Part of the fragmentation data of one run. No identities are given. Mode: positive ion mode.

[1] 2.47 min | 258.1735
70.073 (11)
72.088 (23)
83.068 (18)
84.051 (48)
84.089 (8)
84.967 (7)
86.104 (59)
101.077 (11)
107.055 (14)
110.078 (16)
110.103 (10)
112.093 (16)
115.093 (10)
116.078 (25)
120.087 (9)
129.071 (8)
130.073 (7)
130.103 (8)
138.097 (53)
139.098 (10)
142.072 (11)
142.102 (11)
155.124 (19)
158.099 (38)
170.064 (21)
175.124 (60)
182.134 (30)
183.118 (100)
184.123 (12)
198.935 (9)
200.144 (18)
216.947 (16)
230.932 (7)
234.956 (78)
235.955 (9)
252.965 (24)

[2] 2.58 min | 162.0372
89.046 (44)
90.042 (3)
91.062 (4)
95.057 (3)
104.056 (4)
105.049 (3)
106.072 (6)
107.056 (11)
115.048 (3)
116.056 (100)
117.041 (3)
117.062 (16)
119.024 (4)
119.055 (2)
119.078 (2)
126.040 (3)
128.029 (7)
133.058 (12)
134.066 (47)
135.067 (2)
142.026 (2)
143.043 (5)
144.051 (69)
145.057 (14)
146.067 (8)
148.014 (2)
148.043 (5)

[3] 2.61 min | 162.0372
63.031 (1)
77.047 (1)
79.062 (2)
89.045 (38)
90.050 (3)
91.061 (3)
92.057 (2)
95.056 (2)
104.058 (2)
105.050 (4)
106.072 (7)
107.055 (13)
110.020 (1)
115.047 (2)
116.056 (100)
117.040 (4)
117.061 (11)
119.024 (2)
119.052 (2)
126.041 (1)
128.030 (6)
133.058 (7)
134.066 (43)
135.070 (1)
137.065 (1)
143.044 (3)
144.051 (55)
145.055 (9)
146.065 (7)
147.074 (1)
148.014 (2)
148.044 (5)
149.052 (1)
151.032 (2)
154.046 (3)
160.046 (3)

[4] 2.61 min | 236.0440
84.088 (4)
104.057 (2)
105.062 (3)
107.057 (2)
116.056 (11)
120.088 (3)
133.058 (7)
134.065 (15)
136.080 (3)
144.050 (19)
145.056 (2)
146.065 (3)
147.050 (4)
148.043 (6)
160.047 (4)
161.052 (19)
162.060 (100)
163.061 (9)
174.024 (2)
176.076 (5)
178.052 (8)
190.024 (2)
190.055 (2)
192.038 (6)
200.006 (2)
202.024 (4)
205.991 (2)
206.012 (2)
208.013 (4)
208.029 (5)
210.047 (13)
218.001 (4)
220.033 (8)
221.990 (2)
228.058 (13)
233.990 (2)

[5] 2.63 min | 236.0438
84.088 (3)
107.057 (2)
110.076 (3)
116.056 (8)
120.088 (2)
133.060 (5)
134.066 (15)
136.082 (3)
144.050 (16)
145.058 (2)
146.065 (2)
148.044 (6)
160.043 (2)
161.053 (7)
162.061 (100)
163.063 (9)
174.027 (3)
176.075 (2)
178.054 (8)
180.071 (2)
184.011 (2)
190.024 (3)
190.055 (3)
192.039 (9)
200.009 (2)
202.022 (8)
205.993 (2)
208.010 (4)
208.033 (4)
208.063 (3)
210.048 (15)
218.015 (4)
220.033 (8)
226.021 (2)
228.058 (9)
233.989 (2)

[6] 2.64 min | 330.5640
134.066 (4)
144.050 (4)
148.045 (2)
162.061 (100)
163.063 (10)
174.028 (2)
190.055 (5)
192.038 (4)
200.006 (1)
202.022 (7)
208.065 (5)
210.048 (8)
218.018 (2)
220.033 (9)
228.058 (7)
236.027 (3)
238.043 (15)
239.046 (2)
246.011 (5)
254.037 (8)
256.053 (15)
257.055 (2)
264.022 (15)
265.026 (1)
282.033 (42)
283.035 (4)
300.044 (7)

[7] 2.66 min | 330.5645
116.055 (1)
134.066 (5)
144.051 (5)
148.045 (2)
162.061 (100)
163.064 (10)
174.029 (2)
190.055 (5)
192.038 (5)
202.023 (7)
208.066 (4)
210.048 (9)
218.018 (1)
220.033 (10)
228.059 (7)
236.028 (4)
238.043 (15)
239.046 (1)
246.012 (4)
254.038 (8)
256.054 (15)
257.056 (1)
264.022 (15)
265.025 (1)
282.033 (38)
283.036 (4)
300.042 (6)

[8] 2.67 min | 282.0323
70.074 (8)
84.086 (6)
86.103 (8)
110.079 (5)
120.087 (10)
122.040 (4)
130.074 (5)
130.092 (6)
136.082 (16)
137.066 (100)
138.070 (8)
146.071 (5)
147.099 (28)
148.098 (5)
156.085 (4)
159.096 (5)
162.060 (22)
163.130 (5)
175.126 (10)
177.059 (5)
179.070 (5)
181.057 (8)
192.041 (6)
193.140 (5)
214.103 (7)
218.018 (5)
220.034 (11)
225.079 (6)
228.061 (5)
235.152 (7)
238.045 (14)
254.037 (9)
256.054 (9)
264.021 (7)
280.156 (5)
282.030 (20)

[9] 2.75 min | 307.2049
82.073 (4)
84.088 (11)
100.083 (10)
110.078 (12)
112.118 (5)
128.076 (6)
130.072 (8)
130.090 (5)
136.081 (4)
137.065 (100)
137.112 (8)
138.070 (10)
146.068 (8)
147.119 (4)
159.099 (5)
162.061 (17)
175.123 (6)
179.075 (13)
188.037 (5)
188.075 (15)
205.097 (5)
220.032 (5)
221.167 (5)
236.006 (5)
236.132 (100)
237.135 (13)
238.044 (9)
246.016 (5)
254.039 (10)
263.911 (9)
264.020 (9)
264.214 (9)
266.191 (5)
282.032 (13)
305.162 (12)
307.203 (25)

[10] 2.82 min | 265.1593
70.073 (8)
72.089 (7)
84.088 (3)
89.046 (3)
103.061 (13)
110.078 (3)
116.076 (21)
117.040 (13)
117.081 (2)
119.080 (1)
120.087 (100)
121.090 (9)
130.072 (3)
132.088 (2)
136.082 (2)
137.068 (2)
138.072 (1)
145.034 (59)
146.038 (6)
147.036 (1)
149.065 (13)
150.069 (2)
156.085 (2)
158.096 (2)
166.092 (2)
167.085 (2)
175.126 (2)
177.060 (56)
178.063 (6)
203.050 (1)
219.154 (2)
221.063 (2)
234.957 (3)
238.041 (1)
247.077 (2)
254.042 (2)

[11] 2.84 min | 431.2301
70.073 (20)
72.089 (20)
84.088 (14)
86.104 (21)
110.077 (35)
120.087 (100)
121.091 (13)
129.108 (17)
130.093 (17)
136.081 (35)
147.120 (24)
156.084 (14)
164.075 (19)
171.083 (14)
175.124 (18)
182.088 (14)
184.114 (13)
187.150 (20)
191.077 (17)
199.114 (13)
203.106 (15)
212.107 (16)
217.122 (16)
218.153 (15)
219.154 (33)
223.112 (16)
229.159 (19)
249.128 (15)
269.128 (26)
275.174 (27)
295.146 (12)
312.173 (14)
323.137 (21)
372.195 (13)
380.158 (12)
389.216 (12)

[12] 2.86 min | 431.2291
70.073 (25)
72.090 (13)
84.088 (16)
86.103 (18)
102.062 (12)
110.078 (23)
116.077 (12)
120.088 (100)
129.109 (19)
130.092 (14)
136.082 (31)
147.119 (21)
159.097 (11)
164.078 (21)
169.102 (13)
169.139 (33)
172.076 (10)
175.122 (11)
181.100 (10)
183.154 (17)
188.073 (12)
191.075 (12)
197.133 (23)
203.109 (12)
211.149 (12)
212.107 (16)
219.155 (28)
229.159 (33)
243.114 (13)
245.131 (10)
249.127 (12)
269.126 (27)
273.138 (13)
295.144 (13)
323.136 (13)
389.217 (11)

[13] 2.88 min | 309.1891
70.073 (42)
72.086 (11)
84.051 (18)
84.088 (23)
86.104 (70)
102.061 (14)
110.077 (18)
112.093 (31)
116.077 (23)
120.088 (14)
130.070 (21)
130.104 (11)
133.082 (9)
134.067 (11)
136.083 (13)
136.107 (9)
137.065 (24)
137.113 (31)
146.033 (20)
158.098 (33)
168.083 (11)
170.102 (65)
175.125 (54)
205.176 (27)
215.143 (21)
220.186 (35)
221.169 (37)
222.173 (15)
236.134 (11)
262.150 (10)
262.194 (12)
264.211 (100)
265.215 (16)
266.190 (24)
272.176 (13)
307.185 (11)

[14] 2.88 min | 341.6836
70.074 (9)
72.088 (6)
84.054 (7)
86.104 (26)
95.068 (5)
110.078 (100)
111.081 (11)
116.078 (10)
120.088 (7)
122.079 (5)
129.107 (7)
136.081 (14)
137.065 (9)
155.123 (7)
156.083 (12)
159.083 (6)
162.061 (21)
166.065 (5)
167.085 (5)
173.099 (6)
175.130 (6)
176.086 (6)
178.056 (10)
200.145 (6)
207.092 (7)
221.108 (8)
236.136 (5)
249.101 (5)
252.113 (11)
253.098 (11)
267.115 (7)
280.141 (6)
288.112 (5)
296.140 (5)
306.124 (14)
324.132 (14)

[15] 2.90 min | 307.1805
70.074 (100)
82.073 (10)
84.087 (10)
86.104 (25)
102.063 (9)
110.078 (19)
112.094 (90)
116.076 (8)
120.086 (10)
128.077 (36)
129.077 (7)
130.071 (12)
136.079 (7)
137.065 (38)
137.113 (10)
146.065 (7)
156.087 (11)
158.096 (9)
170.102 (35)
175.125 (21)
197.134 (7)
203.042 (7)
205.173 (8)
215.146 (7)
220.184 (10)
221.051 (9)
221.170 (17)
243.117 (7)
245.129 (8)
262.155 (7)
264.211 (27)
265.215 (7)
266.192 (8)
272.171 (6)
305.156 (9)
307.182 (16)

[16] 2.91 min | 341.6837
84.087 (7)
86.104 (33)
102.062 (7)
108.050 (5)
110.078 (100)
111.082 (7)
116.075 (5)
120.088 (6)
124.081 (4)
127.092 (6)
130.092 (4)
132.109 (5)
136.082 (5)
137.067 (10)
138.073 (4)
141.071 (5)
141.111 (8)
147.120 (4)
152.077 (6)
156.084 (5)
159.087 (5)
162.062 (5)
166.094 (5)
178.061 (5)
186.127 (10)
200.143 (6)
207.094 (5)
221.108 (8)
249.102 (11)
252.109 (8)
253.099 (7)
267.112 (7)
279.112 (4)
296.139 (4)
306.123 (14)
324.135 (11)

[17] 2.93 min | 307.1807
70.073 (100)
82.072 (11)
86.104 (19)
107.056 (7)
110.077 (20)
112.093 (75)
116.077 (5)
120.087 (7)
128.077 (39)
129.109 (6)
130.070 (7)
136.084 (7)
137.066 (49)
137.114 (6)
138.069 (6)
138.116 (5)
144.086 (6)
147.050 (10)
156.085 (7)
158.095 (8)
169.083 (7)
170.103 (13)
175.125 (21)
183.120 (6)
197.129 (6)
203.039 (11)
215.145 (10)
221.051 (11)
221.172 (5)
225.103 (5)
263.908 (6)
264.211 (8)
289.161 (5)
290.149 (5)
305.154 (8)
307.182 (13)

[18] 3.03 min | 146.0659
65.046 (1)
75.031 (3)
77.047 (3)
90.053 (1)
91.061 (16)
94.048 (2)
95.056 (3)
101.045 (3)
102.053 (3)
103.062 (4)
104.052 (2)
105.051 (5)
107.057 (4)
109.029 (1)
117.064 (9)
118.050 (1)
118.070 (5)
119.055 (4)
120.057 (2)
121.072 (1)
127.047 (2)
128.055 (100)
129.056 (31)
130.052 (5)
130.064 (4)
132.050 (11)
133.053 (2)
146.066 (41)

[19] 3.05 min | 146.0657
75.031 (2)
77.047 (3)
89.046 (2)
91.062 (21)
92.066 (2)
95.056 (4)
101.045 (4)
102.053 (5)
103.060 (4)
104.057 (2)
105.052 (10)
107.056 (4)
109.029 (1)
117.065 (10)
118.072 (6)
119.055 (4)
119.076 (1)
127.044 (1)
128.056 (100)
129.055 (34)
130.047 (6)
130.069 (5)
132.051 (8)
133.055 (3)
134.028 (1)
144.051 (3)
146.066 (45)

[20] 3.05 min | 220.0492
84.089 (11)
105.048 (4)
107.054 (20)
110.076 (5)
117.062 (8)
118.071 (14)
120.086 (6)
121.072 (11)
128.056 (32)
130.069 (10)
132.050 (17)
144.050 (5)
145.058 (9)
146.066 (100)
147.067 (14)
150.062 (8)
156.063 (7)
162.060 (18)
178.055 (7)
184.013 (13)
192.038 (7)
194.054 (5)
202.023 (29)
203.024 (6)
204.035 (9)
205.043 (4)
210.024 (5)
210.050 (6)

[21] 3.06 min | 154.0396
102.054 (12)
103.051 (6)
104.055 (18)
105.051 (7)
107.056 (5)
117.063 (9)
118.070 (7)
128.055 (66)
129.035 (7)
129.063 (100)
130.069 (28)
132.050 (56)
133.056 (17)
144.050 (4)
145.055 (10)
146.065 (52)
147.069 (6)

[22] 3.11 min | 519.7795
70.072 (10)
72.088 (11)
86.104 (16)
110.076 (8)
119.057 (10)
120.088 (14)
129.108 (13)
130.094 (11)
136.082 (100)
137.085 (9)
146.065 (11)
147.119 (15)
156.081 (9)
171.120 (11)
173.096 (8)
187.113 (9)
192.106 (20)
201.130 (11)
202.089 (13)
206.123 (22)
216.103 (15)
237.127 (16)
247.112 (19)
262.143 (21)
266.038 (12)
277.197 (25)
279.142 (11)
283.142 (9)
285.121 (17)
286.178 (10)
294.222 (32)
302.150 (9)
303.136 (12)
375.229 (16)
400.222 (8)
474.296 (10)

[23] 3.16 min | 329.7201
70.073 (20)
72.088 (20)
84.089 (15)
86.104 (100)
107.057 (10)
110.078 (15)
115.094 (10)
116.077 (7)
120.087 (12)
129.106 (11)
130.103 (13)
136.082 (22)
138.097 (7)
143.124 (25)
144.085 (13)
147.120 (8)
151.056 (12)
158.100 (14)
169.139 (33)
171.120 (8)
173.135 (14)
175.124 (23)
182.054 (41)
185.171 (33)
208.034 (39)
213.166 (13)
215.145 (8)
231.178 (9)
259.143 (13)
267.121 (8)
268.136 (12)
276.174 (9)
284.020 (10)
285.102 (10)
312.018 (10)
327.143 (8)

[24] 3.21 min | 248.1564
84.088 (15)
91.061 (11)
98.104 (3)
103.061 (7)
104.069 (5)
105.051 (3)
107.056 (14)
112.119 (25)
113.078 (13)
119.055 (8)
120.063 (9)
121.070 (3)
129.146 (4)
131.055 (12)
132.061 (3)
141.077 (2)
155.123 (58)
156.127 (5)
163.044 (3)
169.105 (3)
178.083 (5)
179.090 (6)
181.071 (5)
182.078 (7)
197.063 (3)
197.101 (5)
197.134 (3)
207.086 (5)
210.072 (16)
211.078 (5)
212.180 (3)
223.033 (4)
225.095 (100)
226.099 (12)
229.208 (4)
241.042 (3)

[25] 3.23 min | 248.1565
84.088 (16)
91.061 (12)
103.061 (6)
104.068 (5)
107.055 (14)
110.104 (3)
112.118 (23)
113.077 (12)
119.055 (8)
120.064 (11)
121.070 (3)
129.145 (4)
131.055 (11)
141.076 (3)
147.049 (3)
153.108 (3)
154.083 (3)
155.123 (60)
156.126 (5)
163.045 (4)
178.083 (4)
179.091 (7)
181.070 (4)
182.078 (9)
197.102 (6)
197.134 (3)
205.022 (3)
207.086 (7)
209.044 (3)
210.073 (17)
211.078 (5)
223.033 (4)
225.096 (100)
226.099 (14)
229.208 (4)
241.044 (3)

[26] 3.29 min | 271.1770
84.088 (17)
103.060 (5)
105.052 (3)
105.078 (6)
107.056 (100)
108.060 (8)
110.103 (3)
112.118 (43)
113.076 (13)
113.121 (4)
119.054 (5)
120.086 (5)
121.070 (6)
129.145 (9)
133.072 (4)
134.078 (5)
135.050 (20)
135.085 (4)
147.048 (4)
148.058 (8)
149.065 (4)
150.073 (56)
151.079 (10)
155.124 (54)
156.127 (3)
160.057 (3)
163.081 (21)
164.084 (4)
165.096 (27)
191.075 (41)
192.078 (5)
197.134 (4)
201.111 (3)
206.122 (10)
223.033 (3)
229.208 (7)

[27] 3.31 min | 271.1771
79.062 (3)
84.088 (18)
91.061 (3)
103.061 (4)
105.050 (3)
105.076 (5)
107.056 (100)
108.060 (8)
110.104 (3)
112.118 (38)
113.077 (14)
119.055 (4)
120.087 (3)
121.070 (9)
129.145 (8)
132.064 (3)
133.070 (4)
134.077 (4)
135.049 (17)
147.050 (3)
148.058 (8)
149.065 (3)
150.073 (49)
151.078 (7)
155.124 (50)
156.125 (4)
163.080 (21)
164.085 (3)
165.097 (20)
166.099 (3)
191.076 (35)
192.078 (5)
197.134 (4)
206.122 (11)
212.180 (4)
229.207 (6)

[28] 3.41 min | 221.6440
72.092 (2)
93.078 (3)
100.084 (3)
105.047 (3)
106.072 (3)
107.056 (100)
108.060 (6)
112.120 (2)
116.057 (3)
121.070 (3)
128.074 (2)
134.066 (7)
144.050 (9)
148.048 (3)
149.064 (5)
156.014 (2)
158.975 (2)
160.083 (2)
162.061 (45)
163.065 (4)
164.020 (3)
165.028 (3)
174.992 (3)
176.983 (3)
185.980 (3)
194.994 (2)
203.987 (5)
206.123 (22)

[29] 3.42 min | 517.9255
86.103 (28)
110.076 (25)
128.078 (15)
130.071 (44)
132.086 (26)
134.066 (30)
136.083 (41)
151.092 (17)
156.082 (14)
159.097 (100)
160.100 (17)
175.123 (14)
177.109 (28)
180.070 (21)
187.077 (50)
188.078 (12)
189.129 (18)
195.080 (34)
201.130 (13)
203.088 (14)
204.108 (16)
213.129 (12)
221.096 (43)
229.122 (12)
257.117 (30)
267.102 (24)
285.115 (17)
286.143 (33)
289.142 (94)
290.144 (16)
299.132 (17)
317.138 (27)
342.170 (42)
343.175 (18)
374.195 (43)
392.208 (46)

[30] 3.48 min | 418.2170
86.104 (14)
98.067 (7)
110.077 (11)
117.063 (7)
124.045 (6)
128.076 (9)
130.071 (36)
132.087 (43)
132.107 (12)
134.066 (8)
136.083 (10)
142.071 (9)
143.125 (6)
151.091 (9)
156.085 (6)
159.098 (100)
160.084 (9)
160.100 (18)
162.060 (6)
170.065 (62)
171.066 (8)
177.107 (14)
179.088 (6)
180.071 (7)
187.150 (11)
189.129 (6)
195.082 (20)
221.096 (23)
239.086 (5)
239.105 (6)
245.156 (7)
257.116 (11)
267.102 (9)
268.108 (6)
289.143 (16)
317.137 (6)

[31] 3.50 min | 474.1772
72.089 (3)
86.104 (2)
107.056 (3)
110.077 (2)
112.119 (1)
120.087 (1)
136.084 (1)
137.065 (7)
149.066 (1)
159.098 (1)
179.076 (2)
187.149 (1)
205.140 (3)
206.122 (27)
207.126 (3)
220.141 (1)
223.153 (1)
235.148 (4)
236.092 (1)
236.133 (25)
237.136 (4)
250.148 (2)
253.158 (1)
273.171 (1)
276.210 (3)
277.195 (4)
294.221 (2)
306.221 (3)
307.207 (4)
324.232 (3)
455.255 (6)
456.259 (2)
471.163 (1)
472.154 (3)
472.282 (18)
474.177 (100)

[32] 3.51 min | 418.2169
84.089 (12)
86.104 (23)
110.079 (21)
120.086 (14)
124.047 (8)
129.108 (9)
130.071 (32)
130.090 (13)
132.088 (32)
132.108 (13)
134.065 (10)
136.082 (14)
143.124 (13)
144.090 (9)
145.106 (8)
146.064 (8)
156.084 (13)
159.097 (100)
160.100 (17)
170.066 (45)
177.108 (10)
179.085 (8)
180.073 (8)
184.078 (7)
187.150 (15)
207.122 (7)
221.097 (7)
229.098 (10)
257.107 (8)
289.145 (11)
296.096 (10)
338.150 (7)
356.117 (9)
398.136 (11)
415.266 (15)
416.141 (17)

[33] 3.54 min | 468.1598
70.073 (2)
84.089 (3)
86.103 (6)
110.077 (6)
120.087 (6)
130.072 (2)
136.081 (6)
137.065 (4)
147.049 (5)
149.066 (3)
159.097 (4)
161.098 (3)
166.090 (2)
171.084 (2)
173.099 (3)
173.133 (4)
177.061 (9)
189.095 (2)
206.123 (27)
207.125 (2)
235.149 (3)
236.133 (12)
249.108 (2)
250.148 (4)
277.193 (2)
279.175 (2)
294.222 (2)
306.223 (2)
307.206 (4)
324.229 (5)
352.076 (4)
410.117 (3)
455.257 (10)
465.208 (2)
466.219 (2)
468.160 (100)

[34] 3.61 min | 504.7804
70.073 (17)
72.090 (7)
86.104 (33)
110.078 (35)
120.087 (45)
132.109 (15)
137.065 (22)
159.097 (8)
179.074 (8)
182.089 (8)
187.149 (10)
205.104 (7)
226.036 (11)
229.160 (100)
230.161 (14)
236.133 (81)
237.136 (15)
249.128 (20)
250.148 (17)
252.115 (20)
267.111 (7)
272.041 (16)
279.139 (34)
307.202 (8)
318.682 (9)
323.089 (17)
324.092 (7)
324.134 (12)
324.231 (7)
381.153 (8)
409.221 (10)
437.220 (13)
438.177 (16)
485.270 (34)
486.271 (10)
502.293 (49)

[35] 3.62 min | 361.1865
70.071 (1)
84.088 (3)
86.104 (4)
98.102 (1)
107.056 (3)
110.078 (2)
116.077 (1)
120.087 (7)
121.103 (1)
130.070 (2)
130.094 (1)
132.086 (3)
136.083 (1)
137.068 (2)
156.083 (1)
158.090 (2)
159.097 (4)
161.058 (2)
170.066 (2)
175.126 (2)
176.100 (1)
180.071 (1)
207.121 (1)
231.126 (1)
251.155 (2)
255.121 (1)
257.088 (1)
273.159 (1)
287.142 (3)
289.166 (100)
290.170 (16)
291.169 (1)
299.127 (2)
303.185 (2)
329.149 (1)
361.186 (73)

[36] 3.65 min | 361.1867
84.089 (3)
86.104 (5)
93.076 (2)
103.063 (2)
106.072 (2)
107.057 (3)
110.078 (4)
116.077 (2)
120.087 (7)
121.109 (3)
130.072 (5)
133.069 (2)
135.123 (2)
137.064 (3)
147.049 (2)
147.123 (3)
153.109 (2)
159.098 (5)
170.066 (2)
175.122 (3)
180.110 (3)
193.056 (2)
195.083 (2)
199.186 (2)
201.113 (2)
221.105 (2)
243.157 (2)
253.095 (2)
255.120 (2)
289.166 (100)
290.169 (12)
291.174 (4)
303.183 (3)
330.188 (2)
359.189 (3)
361.187 (69)

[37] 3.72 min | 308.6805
74.068 (14)
83.068 (6)
84.052 (6)
84.086 (9)
86.103 (9)
91.059 (6)
93.052 (6)
95.055 (7)
96.089 (6)
110.077 (100)
111.080 (7)
120.087 (36)
124.082 (10)
136.081 (55)
138.098 (38)
147.055 (6)
152.078 (10)
162.058 (6)
164.076 (68)
164.123 (17)
166.066 (32)
166.090 (11)
173.133 (8)
176.123 (6)
178.140 (18)
194.099 (6)
209.147 (10)
220.114 (15)
223.075 (7)
223.161 (15)
228.051 (15)
229.057 (8)
235.122 (14)
237.138 (26)
247.086 (9)
251.073 (7)

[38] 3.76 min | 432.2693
70.074 (7)
72.088 (7)
86.104 (57)
87.107 (7)
110.078 (7)
120.088 (14)
129.109 (13)
130.075 (6)
130.093 (19)
136.082 (100)
137.083 (8)
147.120 (29)
159.075 (6)
159.096 (13)
173.132 (8)
187.113 (31)
199.184 (8)
215.108 (25)
216.129 (9)
228.068 (11)
228.163 (6)
243.091 (9)
249.162 (13)
251.105 (13)
260.201 (20)
273.127 (32)
274.127 (6)
279.102 (44)
280.103 (8)
311.210 (6)
328.191 (10)
345.190 (10)
378.171 (20)
379.168 (6)
429.250 (17)
430.246 (9)

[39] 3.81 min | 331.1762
105.076 (3)
107.092 (3)
109.069 (2)
109.108 (3)
110.077 (4)
120.088 (2)
131.091 (3)
137.068 (3)
137.101 (5)
145.108 (4)
147.122 (3)
149.101 (2)
155.090 (3)
157.107 (4)
159.123 (3)
163.119 (4)
169.105 (2)
171.121 (3)
173.137 (3)
185.140 (2)
187.117 (3)
199.118 (3)
209.138 (4)
211.152 (3)
241.158 (3)
241.201 (8)
251.185 (8)
257.195 (2)
259.155 (96)
259.207 (4)
260.160 (6)
269.196 (10)
273.175 (4)
287.205 (8)
315.199 (3)
331.176 (100)

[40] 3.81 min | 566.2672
86.104 (23)
110.077 (21)
116.077 (10)
120.086 (13)
130.071 (100)
131.074 (9)
132.086 (9)
132.108 (19)
136.081 (18)
156.084 (11)
159.098 (100)
160.102 (15)
162.082 (9)
169.139 (9)
187.092 (10)
187.149 (11)
201.128 (9)
212.107 (24)
215.141 (10)
233.154 (43)
234.138 (26)
235.125 (44)
236.123 (9)
250.123 (13)
263.147 (15)
272.174 (8)
278.116 (8)
286.147 (8)
331.157 (21)
349.157 (11)
484.304 (14)
489.213 (12)
512.229 (8)
559.308 (8)
563.284 (16)
564.303 (8)

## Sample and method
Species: Mus musculus
Instrument: impact
Method: LC-MS C18 positive ESI, maXis Impact
Time: day 21 post-infection
Latitude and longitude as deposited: 32.84 N, 117.26 W
Treatment: uninfected control
Extract: 50% methanol
Material: feces
Health: healthy
Infection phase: post
Accession: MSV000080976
